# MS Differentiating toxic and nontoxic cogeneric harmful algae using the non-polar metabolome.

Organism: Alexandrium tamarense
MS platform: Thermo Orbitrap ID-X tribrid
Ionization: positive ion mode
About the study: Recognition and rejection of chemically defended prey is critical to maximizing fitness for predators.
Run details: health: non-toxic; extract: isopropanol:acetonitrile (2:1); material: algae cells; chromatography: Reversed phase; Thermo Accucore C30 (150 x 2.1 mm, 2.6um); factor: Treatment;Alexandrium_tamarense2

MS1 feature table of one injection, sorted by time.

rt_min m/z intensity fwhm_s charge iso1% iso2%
5.40 735.661 1.5e6 5 1 49 -
5.40 924.693 1.4e6 6 1 65 -
5.40 963.712 1.1e6 5 - - -
5.40 776.583 6.9e5 4 - - -
5.40 924.671 6.5e5 4 - - -
5.41 907.522 1.8e6 4 - - -
5.41 311.237 1.6e6 7 - - -
5.41 702.547 1.0e6 4 1 36 -
5.41 1566.040 1.0e6 5 1 144 84
5.41 735.734 8.8e5 6 1 47 -
5.43 632.525 3.7e6 6 1 42 11
5.43 385.274 2.3e6 7 1 24 -
5.43 924.525 2.0e6 5 - - -
5.43 860.661 1.1e6 5 1 68 -
5.43 173.448 9.6e5 9 - - -
5.44 962.708 1.1e6 7 - - -
5.44 1013.641 7.2e5 4 - - -
5.45 1325.063 4.1e6 3 1 85 44
5.45 782.593 3.8e6 4 1 40 10
5.45 779.565 1.6e6 5 1 48 -
5.45 866.687 7.6e5 4 - - -
5.46 1330.018 4.5e6 5 1 110 60
5.46 923.553 3.7e6 4 1 68 17
5.46 649.519 3.5e6 4 1 49 12
5.46 949.675 1.0e6 10 - - -
5.46 1593.059 9.6e5 3 - - -
5.47 693.614 2.1e6 4 1 41 -
5.47 1351.078 1.5e6 4 1 113 74
5.47 936.693 9.3e5 6 1 73 -
5.47 902.687 6.7e5 12 - - -
5.47 928.724 6.3e5 6 - - -
5.48 339.289 5.3e6 5 1 27 -
5.48 711.567 1.2e6 6 1 51 -
5.48 1011.661 8.3e5 4 - - -
5.48 764.640 6.4e5 4 - - -
5.49 1356.034 4.4e6 5 1 94 41
5.49 719.630 1.2e6 6 - - -
5.49 904.666 8.0e5 3 1 40 -
5.49 757.499 7.4e5 6 - - -
5.50 688.568 9.3e5 5 - - -
5.50 814.632 8.7e5 6 1 45 -
5.50 1012.724 4.4e6 4 1 76 35
5.50 886.677 3.4e6 4 1 56 -
5.50 705.486 1.2e6 7 1 47 16
5.50 970.770 9.7e5 4 1 56 -
5.50 976.703 7.2e5 20 - - -
5.51 1096.817 1.4e6 6 1 77 27
5.51 956.755 1.1e6 6 1 72 26
5.51 1482.081 9.7e5 4 1 94 53
5.52 815.559 5.0e6 6 1 61 17
5.52 838.634 4.7e6 5 1 67 26
5.52 593.456 3.6e6 5 1 45 9
5.52 1082.802 2.2e6 5 1 74 25
5.52 910.677 1.2e6 6 1 59 -
5.52 615.438 6.5e5 7 1 41 -
5.53 1040.755 9.5e5 6 1 71 -
5.53 638.514 6.6e5 6 1 41 -
5.54 792.575 2.4e6 5 1 52 17
5.54 980.755 8.8e5 4 1 53 -
5.54 492.405 6.9e5 12 1 46 -
5.55 478.389 1.5e6 8 - - -
5.55 436.342 1.0e6 8 1 30 -
5.57 616.530 1.6e6 5 1 35 8
5.57 840.573 9.2e5 4 1 49 14
5.58 733.609 2.3e6 5 1 52 14
5.58 588.499 1.8e6 17 1 36 -
5.58 1010.658 9.0e5 4 1 82 27
5.58 413.266 7.6e5 6 1 17 -
5.58 945.535 6.3e5 4 1 73 -
5.60 923.553 2.2e6 5 - - -
5.60 891.527 1.0e6 5 1 59 -
5.61 558.509 4.1e6 4 1 36 -
5.61 523.472 1.7e6 4 1 32 -
5.61 1098.985 1.4e6 3 1 68 33
5.64 1129.956 4.5e6 5 1 75 27
5.65 1125.001 1.3e6 3 1 55 25
5.66 549.488 2.9e6 5 1 31 -
5.66 315.232 1.5e6 14 - - -
5.66 638.572 8.9e5 6 - - -
5.66 589.502 8.4e5 10 1 22 -
5.66 173.449 7.6e5 8 - - -
5.67 1497.170 1.0e6 4 1 93 56
5.67 1816.387 8.9e5 4 1 117 77
5.67 949.674 6.3e5 4 - - -
5.67 953.706 6.3e5 17 - - -
5.68 1151.016 1.6e6 4 1 95 33
5.69 1048.000 9.0e5 5 1 75 31
5.69 1326.866 8.8e5 4 1 69 38
5.70 673.588 1.0e6 4 1 50 -
5.70 952.703 8.9e5 18 - - -
5.71 832.607 2.3e6 5 1 47 14
5.71 962.011 6.1e5 4 1 83 -
5.72 582.630 4.2e6 4 1 37 8
5.72 715.527 2.7e6 5 1 54 13
5.72 507.525 2.1e6 4 1 49 -
5.72 1205.987 1.5e6 4 1 69 44
5.72 526.567 9.0e5 6 1 33 -
5.72 938.708 8.9e5 5 1 67 -
5.72 738.603 8.5e5 4 1 62 -
5.72 928.723 7.9e5 6 1 63 22
